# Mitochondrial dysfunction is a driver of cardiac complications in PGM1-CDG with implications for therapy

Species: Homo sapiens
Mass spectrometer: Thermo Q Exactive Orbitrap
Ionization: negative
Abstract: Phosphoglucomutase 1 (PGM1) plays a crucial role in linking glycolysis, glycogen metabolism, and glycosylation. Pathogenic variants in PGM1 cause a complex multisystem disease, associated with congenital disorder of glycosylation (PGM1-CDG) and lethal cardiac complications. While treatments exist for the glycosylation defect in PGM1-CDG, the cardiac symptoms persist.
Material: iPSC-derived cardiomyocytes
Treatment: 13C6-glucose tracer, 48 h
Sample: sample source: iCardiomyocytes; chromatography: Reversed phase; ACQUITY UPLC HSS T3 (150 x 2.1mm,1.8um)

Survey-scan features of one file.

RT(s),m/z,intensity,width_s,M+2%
166,122.025,1.6e6,67,-
169,140.012,9.4e6,13,-
169,116.929,6.9e6,5,-
170,119.035,4.1e6,10,-
172,141.017,8.3e6,4,-
172,306.049,1.1e6,35,-
173,180.067,8.3e6,47,-
173,116.929,7.6e6,7,-
179,119.035,3.4e6,7,-
182,140.012,1.1e7,2,-
182,115.921,2.9e6,5,-
185,141.017,9.2e6,7,-
186,140.012,1.2e7,2,-
186,116.929,7.6e6,5,-
187,119.035,3.9e6,6,-
189,78.959,1.1e6,13,-
189,222.015,1.0e6,37,-
190,116.929,9.0e6,9,-
190,141.017,9.0e6,5,-
192,140.012,1.6e7,4,-
192,281.030,8.7e5,20,-
195,140.012,1.5e7,4,-
195,141.017,9.5e6,4,-
195,78.959,9.4e5,20,-
195,116.929,9.4e6,4,-
197,115.921,3.1e6,14,-
198,140.012,1.3e7,4,-
198,116.929,9.1e6,4,-
199,141.017,8.2e6,2,-
201,119.035,4.1e6,12,-
204,119.035,3.4e6,6,-
208,119.035,3.2e6,4,-
210,141.017,9.9e6,2,-
210,242.080,5.9e6,86,-
210,168.043,2.6e6,38,-
210,156.013,2.3e6,98,-
210,228.064,5.4e5,87,-
211,155.002,2.3e6,98,-
211,96.970,1.2e6,114,-
212,141.017,1.1e7,4,-
212,119.035,4.3e6,7,-
214,141.017,8.9e6,5,-
217,140.012,5.6e6,2,-
219,168.043,2.0e6,26,-
219,115.921,2.9e6,5,-
220,141.017,8.4e6,4,-
223,121.029,1.8e6,15,-
225,156.013,2.3e6,16,-
226,155.002,2.6e6,15,-
229,114.056,1.7e6,15,-
229,122.025,1.3e6,15,-
232,141.017,1.1e7,10,-
233,116.929,7.7e6,2,-
233,140.012,3.3e6,2,-
234,141.017,9.5e6,4,-
236,116.929,7.0e6,3,-
237,119.035,3.2e6,4,-
238,116.929,6.2e6,2,-
239,115.921,3.3e6,14,-
239,140.012,3.3e6,11,-
239,156.013,2.2e6,13,-
239,121.029,1.9e6,13,-
243,141.017,1.1e7,7,-
243,119.035,4.2e6,7,-
243,155.002,2.4e6,13,-
243,122.025,1.5e6,32,-
243,89.024,7.6e5,47,-
246,140.012,2.4e6,12,-
248,141.017,9.4e6,3,-
252,155.002,2.5e6,12,-
256,119.035,3.7e6,8,-
256,114.056,1.8e6,25,-
256,121.029,1.6e6,12,-
256,141.017,1.1e7,5,-
256,115.921,2.9e6,19,-
256,156.013,2.2e6,14,-
259,155.002,2.3e6,2,-
260,96.970,1.5e6,47,-
260,94.030,1.2e6,145,-
260,116.928,6.4e6,4,-
262,116.929,7.3e6,4,-
262,155.002,2.3e6,4,-
262,140.012,2.0e6,4,-
262,114.056,1.7e6,7,-
262,121.030,1.6e6,4,-
262,142.020,4.9e5,9,-
263,156.013,2.2e6,4,-
263,156.103,2.0e6,47,-
268,141.017,1.2e7,8,-
268,115.921,3.1e6,9,-
268,140.012,2.1e6,7,-
268,116.929,8.0e6,9,-
268,119.035,4.1e6,14,-
268,155.002,2.5e6,7,-
268,156.013,2.3e6,22,-
268,121.029,1.9e6,7,-
270,156.103,2.0e6,7,-
271,141.017,1.1e7,5,-
274,116.929,7.3e6,5,-
276,141.017,1.1e7,4,-
278,119.035,3.2e6,3,-
280,212.075,1.4e7,88,-
280,116.929,8.1e6,3,-
282,116.929,7.7e6,2,-
282,115.921,2.9e6,13,-
282,119.035,4.4e6,14,-
282,155.002,2.6e6,16,-
282,121.029,1.7e6,19,-
287,141.017,1.2e7,15,-
287,115.921,2.7e6,2,-
287,156.013,2.1e6,2,-
288,116.929,6.3e6,2,-
290,116.929,8.4e6,4,-
294,116.929,6.5e6,4,-
295,142.020,5.6e5,120,-
296,116.929,8.7e6,11,-
296,115.921,3.0e6,32,-
297,119.035,4.0e6,7,-
299,121.029,1.7e6,13,-
302,127.001,1.6e6,160,-
303,156.103,2.6e6,33,-
303,156.013,2.2e6,140,-
304,141.017,1.3e7,18,-
305,116.929,7.8e6,5,-
305,194.049,1.1e6,10,5
306,156.103,2.8e6,30,-
308,119.035,3.8e6,13,-
309,141.017,1.1e7,3,-
313,119.035,4.4e6,5,-
313,155.002,2.8e6,26,-
313,317.976,2.4e6,101,-
313,221.958,2.4e6,202,-
313,208.950,2.3e6,84,-
313,121.030,2.1e6,13,-
313,217.003,2.0e6,273,-
313,316.978,1.7e6,90,-
313,271.940,1.6e6,80,4
313,177.968,1.4e6,80,-
313,220.960,1.3e6,128,-
313,303.960,8.0e5,79,-
313,237.974,5.6e5,85,-
316,119.035,3.8e6,2,-
318,116.929,7.6e6,4,-
321,148.053,2.3e6,5,-
322,119.035,4.5e6,5,-
324,174.955,6.5e5,85,-
324,302.963,5.3e5,86,-
324,146.046,4.5e6,5,-
324,318.973,6.0e5,92,-
327,116.929,1.0e7,12,-
327,119.035,4.1e6,8,-
328,146.046,7.1e6,7,-
332,148.053,7.0e6,10,-
332,149.056,3.3e6,10,-
333,116.929,1.2e7,14,-
333,115.921,2.9e6,39,-
333,147.049,2.5e6,9,-
334,146.046,8.9e6,4,-
342,146.046,1.1e7,11,-
342,148.053,8.1e6,7,-
342,149.056,3.6e6,12,-
343,119.035,4.3e6,10,-
344,164.072,7.6e6,9,-
347,141.017,1.0e7,2,-
347,148.053,8.0e6,4,-
348,164.072,1.4e7,6,-
348,149.056,4.1e6,4,-
348,341.030,9.5e5,10,-
348,340.033,5.2e5,9,37
350,246.074,6.8e5,8,-
350,99.009,4.8e5,7,-
350,141.017,1.2e7,19,-
350,119.035,4.3e6,4,-
350,147.049,3.1e6,19,-
350,96.970,2.2e6,93,-
351,155.002,2.9e6,42,-
355,147.049,3.6e6,4,-
356,148.053,1.1e7,9,-
356,119.035,4.9e6,7,-
356,149.056,4.8e6,8,-
359,149.056,5.8e6,3,-
360,99.009,4.8e5,17,-
361,189.052,5.3e5,11,-
362,148.053,1.4e7,4,-
363,148.053,1.5e7,2,-
364,160.062,5.7e5,11,-
364,116.929,1.2e7,4,-
365,149.056,7.2e6,7,-
365,150.059,5.9e6,19,-
365,119.035,4.2e6,4,-
365,147.049,5.6e6,10,-
367,148.053,1.4e7,3,-
370,149.056,8.1e6,4,-
371,116.929,1.4e7,16,-
371,141.017,1.2e7,6,-
371,150.059,7.0e6,3,-
371,119.035,4.9e6,7,-
371,151.063,3.3e6,17,-
373,213.908,7.0e5,73,-
374,141.017,1.2e7,3,-
374,149.056,1.0e7,7,-
374,150.059,7.6e6,3,-
376,300.127,5.3e5,85,-
377,212.075,9.4e6,115,-
378,150.059,1.0e7,4,-
378,128.035,3.0e6,22,-
380,128.035,4.3e6,2,-
381,150.059,1.7e7,3,-
381,151.063,7.8e6,6,-
382,147.049,1.4e7,3,-
382,130.042,3.9e6,6,-
382,128.035,5.8e6,2,-
382,134.037,2.2e6,29,-
384,247.977,1.2e6,5,-
384,194.906,8.0e5,49,-
384,116.929,9.6e6,5,-
384,130.042,4.2e6,2,-
384,133.052,7.6e5,6,-
386,248.981,6.5e5,15,-
387,104.063,1.7e6,23,-
387,183.971,9.9e5,16,-
387,185.977,6.6e5,16,-
387,354.029,5.8e5,20,-
387,151.063,1.5e7,4,1
387,128.035,8.2e6,2,-
387,132.049,2.0e6,17,-
387,129.039,2.0e6,18,-
387,317.087,1.3e6,20,-
387,352.022,6.9e5,20,-
387,249.984,6.0e5,13,-
388,130.042,5.6e6,3,-
388,105.066,8.3e5,21,-
388,295.105,5.2e5,13,-
388,316.083,4.9e5,19,-
388,102.056,5.4e6,22,-
388,103.059,3.2e6,21,-
388,131.045,2.7e6,12,-
388,247.977,1.6e6,7,-
388,133.052,1.0e6,13,-
388,321.100,5.3e5,20,-
388,201.981,4.9e5,15,-
389,128.035,8.8e6,6,-
389,245.971,1.9e6,17,-
389,318.090,9.0e5,20,-
389,130.042,5.2e6,4,-
389,146.049,6.7e5,3,-
390,119.035,5.3e6,15,-
390,319.093,1.0e6,20,-
391,134.037,2.3e6,3,-
391,315.080,9.0e5,20,-
391,146.043,7.1e5,2,-
391,191.020,5.8e5,21,-
391,100.032,4.8e5,21,-
392,320.097,7.7e5,20,-
392,148.056,5.5e5,6,-
393,116.929,9.7e6,2,-
394,134.037,2.6e6,3,-
395,128.035,6.4e6,8,-
395,103.031,6.4e5,23,-
395,98.025,9.7e5,32,-
396,116.929,1.3e7,8,-
398,261.986,1.2e6,47,-
398,263.993,8.5e5,49,-
398,230.055,7.2e5,40,-
398,132.030,1.2e7,22,-
399,94.030,1.7e6,136,-
399,135.040,2.9e6,8,-
399,121.030,2.3e6,83,-
399,101.024,2.0e6,48,-
399,99.009,5.7e5,12,-
400,119.035,5.3e6,26,-
401,148.051,1.1e6,3,-
401,117.019,9.1e5,36,-
401,228.049,8.8e5,46,-
401,262.984,1.3e6,52,-
401,168.028,1.2e6,40,-
401,264.991,9.1e5,52,-
401,170.035,7.9e5,46,-
401,263.982,5.1e5,21,-
402,135.040,4.4e6,3,-
405,141.017,1.1e7,2,-
407,134.037,1.3e7,8,-
408,133.034,7.8e6,7,-
412,135.040,1.1e7,9,-
413,141.017,1.2e7,5,-
413,148.053,6.7e6,4,-
413,155.002,4.1e6,21,-
414,141.017,1.4e7,8,-
414,133.034,1.2e7,4,-
414,136.044,4.9e6,19,-
414,88.040,1.3e6,19,-
414,90.047,8.0e5,19,-
414,89.044,6.4e5,19,-
414,115.004,6.3e5,19,-
415,290.059,4.8e5,15,-
416,135.040,1.3e7,3,-
416,248.969,1.5e6,23,-
416,289.056,5.5e5,16,-
416,221.945,5.0e5,22,-
416,249.966,4.8e5,19,-
416,115.921,3.7e6,15,-
416,214.033,1.4e6,26,-
416,247.971,1.2e6,22,-
416,250.975,7.1e5,20,-
416,287.049,6.1e5,15,-
417,133.034,1.1e7,8,-
417,249.978,8.2e5,31,-
418,146.046,6.5e6,3,-
419,135.040,1.1e7,6,-
421,116.929,1.5e7,5,-
422,146.046,6.1e6,4,-
422,155.002,5.2e6,7,-
422,114.056,2.2e6,264,-
422,216.040,6.8e5,26,-
424,141.017,1.7e7,9,-
427,98.061,5.0e5,169,-
430,174.955,6.6e5,93,-
432,316.121,5.0e5,94,-
434,221.958,2.0e6,94,-
434,177.968,1.3e6,82,-
435,220.960,1.3e6,92,-
435,302.963,9.4e5,75,-
444,280.176,7.2e5,161,-
444,353.942,5.6e5,73,-
446,155.002,7.9e6,24,-
451,96.970,8.7e6,37,-
451,184.896,5.4e5,77,-
455,303.960,1.5e6,75,-
457,174.947,5.8e5,76,-
460,306.192,5.3e5,167,-
461,96.970,1.0e7,11,-
461,127.001,4.1e6,83,-
461,140.986,6.5e5,82,-
463,273.038,9.9e5,46,-
463,270.942,8.0e5,83,-
463,207.952,8.6e5,89,-
464,271.940,3.9e6,80,-
465,119.035,6.0e6,50,-
465,118.030,7.8e5,135,-
465,122.061,5.0e5,76,-
467,96.970,1.1e7,5,-
469,236.971,1.3e7,83,-
469,96.970,1.1e7,2,-
469,155.002,9.7e6,24,-
469,238.969,1.9e6,105,-
473,155.002,9.1e6,2,-
473,547.121,1.2e6,13,-
475,221.955,5.0e5,86,-
476,96.970,1.2e7,9,-
477,212.075,5.3e6,68,-
477,322.186,2.2e6,169,-
478,237.971,5.8e5,96,-
479,175.962,6.5e5,89,-
481,262.166,1.5e6,130,-
482,354.176,4.9e5,171,-
484,155.002,1.1e7,11,-
484,201.071,6.6e5,44,-
485,445.053,2.3e6,13,-
486,147.020,1.1e6,133,-
486,96.970,1.3e7,8,-
486,219.979,5.8e5,55,-
487,236.971,1.3e7,26,-
487,158.119,6.6e6,66,-
487,316.978,4.7e6,77,12
487,208.950,4.6e6,82,-
487,213.908,2.5e6,76,-
487,140.108,2.2e6,176,-
487,140.012,2.2e6,83,-
487,145.062,1.5e6,71,-
487,212.910,1.4e6,80,-
487,174.114,1.1e6,90,-
487,162.893,9.9e5,67,-
487,171.030,5.2e5,45,-
487,222.015,5.0e5,61,-
487,217.003,4.7e6,84,-
487,121.030,4.3e6,132,-
487,300.127,2.3e6,77,-
487,114.934,1.8e6,90,-
487,134.047,1.0e6,99,-
487,171.028,7.0e5,52,-
487,237.871,6.1e5,46,-
487,156.895,6.0e5,64,-
487,100.004,4.8e5,76,-
488,218.981,6.7e5,56,-
490,156.001,6.0e5,75,-
490,294.913,4.9e5,72,-
490,155.002,1.1e7,12,-
490,223.020,3.1e6,64,-
490,218.140,2.2e6,103,-
490,75.009,1.8e6,138,-
490,142.020,1.8e6,72,-
490,305.022,7.6e5,49,-
490,260.975,6.4e5,51,-
490,85.030,6.3e5,152,-
490,234.872,5.3e5,56,-
491,317.976,6.7e6,76,-
491,235.978,2.1e6,104,-
491,318.973,1.8e6,77,-
491,399.979,1.1e6,63,-
491,172.958,9.6e5,65,-
